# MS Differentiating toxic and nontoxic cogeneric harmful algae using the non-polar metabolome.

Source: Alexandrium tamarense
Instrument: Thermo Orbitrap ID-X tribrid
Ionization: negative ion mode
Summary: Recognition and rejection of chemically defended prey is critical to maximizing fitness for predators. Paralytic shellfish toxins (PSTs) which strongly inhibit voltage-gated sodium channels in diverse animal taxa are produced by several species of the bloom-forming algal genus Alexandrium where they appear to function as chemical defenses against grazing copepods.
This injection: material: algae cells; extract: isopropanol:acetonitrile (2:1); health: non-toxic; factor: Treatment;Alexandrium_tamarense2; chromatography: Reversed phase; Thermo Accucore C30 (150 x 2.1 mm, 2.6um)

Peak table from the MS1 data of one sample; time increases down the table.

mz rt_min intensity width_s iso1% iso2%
763.646 4.30 1.9e5 13 - -
807.672 4.30 1.5e5 15 - -
1191.918 4.30 1.3e5 3 - -
927.636 4.31 2.2e5 5 - -
1623.158 4.31 1.4e5 3 101 -
575.431 4.31 1.4e5 5 - -
468.451 4.31 1.4e5 9 - -
649.552 4.32 6.4e5 6 51 -
1342.025 4.32 5.3e5 3 94 37
195.811 4.32 3.2e5 3 - -
1423.054 4.32 3.2e5 3 94 41
1057.533 4.32 2.3e5 5 70 -
1260.017 4.32 2.0e5 3 85 -
345.104 4.32 2.0e5 7 - -
806.484 4.32 1.8e5 4 49 -
830.592 4.33 4.9e5 5 54 18
1272.017 4.33 2.9e5 2 70 -
197.808 4.33 2.7e5 3 - -
777.662 4.33 2.1e5 18 - -
714.508 4.33 2.0e5 4 - -
199.805 4.33 1.8e5 3 - -
738.496 4.34 9.1e5 4 41 -
467.448 4.34 4.3e5 8 - -
823.558 4.34 3.8e5 4 47 -
600.499 4.34 3.7e5 4 38 -
691.661 4.34 1.8e5 16 58 -
521.470 4.34 1.7e5 4 - -
1383.016 4.35 8.2e5 4 80 37
170.833 4.35 6.4e5 4 - -
168.836 4.35 4.2e5 5 - -
481.463 4.35 3.9e5 8 35 -
702.531 4.35 3.4e5 4 52 -
172.830 4.35 3.3e5 5 - -
1009.555 4.35 2.9e5 4 81 27
719.656 4.35 2.6e5 7 48 -
853.563 4.35 2.2e5 4 - -
172.832 4.35 1.7e5 5 - -
1419.998 4.35 1.7e5 3 91 -
174.829 4.35 1.5e5 4 - -
872.626 4.35 1.4e5 4 54 -
933.539 4.35 1.3e5 9 75 -
1241.934 4.36 3.5e5 3 68 -
632.456 4.36 3.0e5 4 34 -
273.187 4.36 1.8e5 12 - -
1239.918 4.36 1.4e5 4 81 -
675.568 4.37 3.7e5 6 44 -
714.493 4.37 2.2e5 5 - -
1498.007 4.37 2.1e5 4 117 55
774.495 4.37 2.0e5 6 62 -
483.454 4.37 2.0e5 4 - -
662.499 4.37 1.3e5 7 - -
749.473 4.38 3.2e5 4 63 -
255.233 4.38 3.1e5 4 - -
869.500 4.38 1.6e5 3 75 -
743.532 4.40 5.8e5 5 44 17
721.502 4.40 3.4e5 6 37 -
614.498 4.40 2.2e5 9 39 -
705.531 4.40 2.2e5 4 54 -
987.522 4.41 3.0e5 4 - -
1355.000 4.41 1.9e5 5 120 -
822.537 4.41 1.5e5 2 - -
1348.961 4.41 1.3e5 4 - -
650.468 4.42 7.7e5 4 - -
589.495 4.42 5.4e5 4 21 -
772.522 4.42 4.4e5 4 36 -
728.547 4.42 2.7e5 4 50 -
173.435 4.42 2.6e5 8 - -
659.505 4.42 1.9e5 4 - -
703.552 4.42 1.9e5 6 - -
660.501 4.43 8.0e5 8 - -
997.519 4.43 5.9e5 4 64 -
479.448 4.43 3.4e5 19 - -
537.490 4.43 2.2e5 8 35 -
713.492 4.43 2.2e5 8 - -
607.458 4.43 2.0e5 4 - -
536.478 4.43 1.9e5 6 - -
1184.997 4.43 1.8e5 6 - -
1119.938 4.44 4.2e5 7 50 -
1099.664 4.44 4.0e5 4 60 22
552.465 4.44 3.8e5 6 37 -
1347.958 4.44 2.1e5 4 - -
1286.032 4.44 1.7e5 4 - -
714.508 4.44 1.4e5 3 - -
1185.994 4.45 5.3e5 7 91 39
636.277 4.45 1.5e5 4 - -
746.488 4.46 4.8e5 4 42 -
677.547 4.46 4.2e5 6 44 16
915.546 4.46 3.4e5 5 58 -
1141.972 4.46 1.9e5 3 71 -
1437.066 4.46 1.5e5 4 - -
910.590 4.46 1.4e5 5 - -
1267.056 4.46 1.4e5 3 - -
1125.680 4.47 3.9e5 4 60 27
841.521 4.47 3.3e5 4 - -
689.511 4.47 2.8e5 4 44 -
1337.026 4.48 7.3e5 3 102 41
1213.984 4.48 4.8e5 3 72 30
749.666 4.48 3.0e5 6 - -
688.425 4.48 3.0e5 3 - -
173.436 4.48 2.8e5 8 - -
689.547 4.48 2.1e5 6 52 -
1201.745 4.48 2.1e5 2 - -
873.460 4.48 1.8e5 2 - -
630.487 4.48 1.7e5 2 - -
480.451 4.48 1.5e5 10 - -
815.506 4.48 1.5e5 5 - -
793.693 4.48 1.4e5 15 - -
649.614 4.49 6.0e5 6 41 -
1118.934 4.49 5.5e5 6 - -
928.834 4.49 4.3e5 4 73 -
702.548 4.49 3.6e5 6 - -
837.529 4.49 2.9e5 3 - -
821.688 4.49 2.2e5 4 - -
830.592 4.49 2.1e5 4 51 -
248.961 4.49 1.7e5 4 - -
793.514 4.49 1.6e5 7 45 -
904.640 4.49 1.5e5 3 - -
967.634 4.49 1.5e5 4 96 -
734.639 4.49 1.5e5 12 - -
903.636 4.49 1.5e5 4 - -
1154.053 4.49 1.4e5 2 - -
849.719 4.49 1.4e5 8 - -
717.640 4.49 1.4e5 20 - -
703.563 4.50 6.9e5 4 50 14
505.351 4.50 3.6e5 3 34 -
691.563 4.50 3.2e5 5 51 -
731.522 4.50 3.0e5 4 46 -
683.489 4.50 2.0e5 4 - -
531.351 4.50 1.7e5 2 - -
777.698 4.50 1.6e5 14 62 -
779.534 4.50 1.5e5 3 - -
775.682 4.50 1.3e5 22 61 -
663.593 4.51 3.5e5 14 - -
642.490 4.51 2.5e5 4 - -
791.677 4.51 1.8e5 10 61 -
833.724 4.51 1.5e5 8 - -
586.505 4.52 9.1e5 4 38 -
647.444 4.52 6.6e5 6 47 34
735.651 4.52 4.8e5 8 40 23
481.463 4.52 4.4e5 8 - -
739.516 4.52 4.1e5 4 51 -
509.459 4.52 3.5e5 13 - -
661.505 4.52 3.0e5 8 - -
523.474 4.52 2.5e5 8 - -
771.451 4.52 2.3e5 4 50 -
815.514 4.52 2.1e5 6 - -
733.635 4.52 2.1e5 24 - -
1254.967 4.52 2.0e5 3 73 -
689.645 4.52 1.9e5 7 - -
339.326 4.52 1.6e5 3 - -
720.623 4.52 1.4e5 3 - -
951.803 4.52 1.4e5 2 - -
750.670 4.52 1.4e5 11 - -
631.458 4.52 7.6e5 4 40 -
1269.950 4.52 5.9e5 6 - -
1485.103 4.52 2.9e5 4 - -
1271.957 4.52 2.6e5 5 - -
635.561 4.52 2.3e5 13 56 -
763.682 4.52 2.1e5 17 61 -
1243.934 4.52 2.0e5 4 83 -
659.598 4.52 1.8e5 9 - -
709.505 4.52 1.5e5 4 - -
829.563 4.52 1.4e5 6 - -
704.547 4.53 7.6e5 5 47 11
717.579 4.53 1.8e5 5 - -
940.613 4.54 4.1e5 6 64 -
293.176 4.54 4.0e5 53 - -
639.484 4.54 1.9e5 4 - -
598.505 4.54 1.6e5 4 - -
1270.953 4.55 5.5e5 5 - -
1385.071 4.55 3.5e5 4 72 43
1297.943 4.55 3.2e5 6 83 40
844.594 4.55 2.8e5 4 - -
1486.106 4.55 2.8e5 5 42 -
841.656 4.55 2.1e5 5 58 -
1323.942 4.55 1.5e5 4 119 54
765.483 4.55 1.5e5 3 - -
840.582 4.56 4.1e5 6 57 14
1099.272 4.56 3.0e5 4 105 79
577.556 4.56 1.9e5 6 47 -
675.465 4.57 8.4e5 7 46 -
674.467 4.57 2.0e5 7 - -
555.441 4.58 8.0e5 6 36 8
495.479 4.58 3.0e5 7 32 -
953.651 4.58 2.9e5 4 71 26
551.506 4.58 2.8e5 7 33 -
550.494 4.58 1.9e5 8 - -
703.515 4.58 1.9e5 5 46 -
566.478 4.59 3.4e5 5 40 -
493.463 4.59 3.0e5 11 35 -
788.545 4.59 2.3e5 5 59 52
816.540 4.59 1.5e5 4 - -
763.514 4.60 8.0e5 4 48 31
800.589 4.60 7.3e5 5 44 12
691.624 4.60 4.3e5 15 41 -
681.542 4.60 3.7e5 4 47 -
549.490 4.61 4.6e5 8 - -
774.573 4.61 3.6e5 5 54 -
576.499 4.61 3.5e5 4 44 -
780.599 4.61 1.7e5 4 61 -
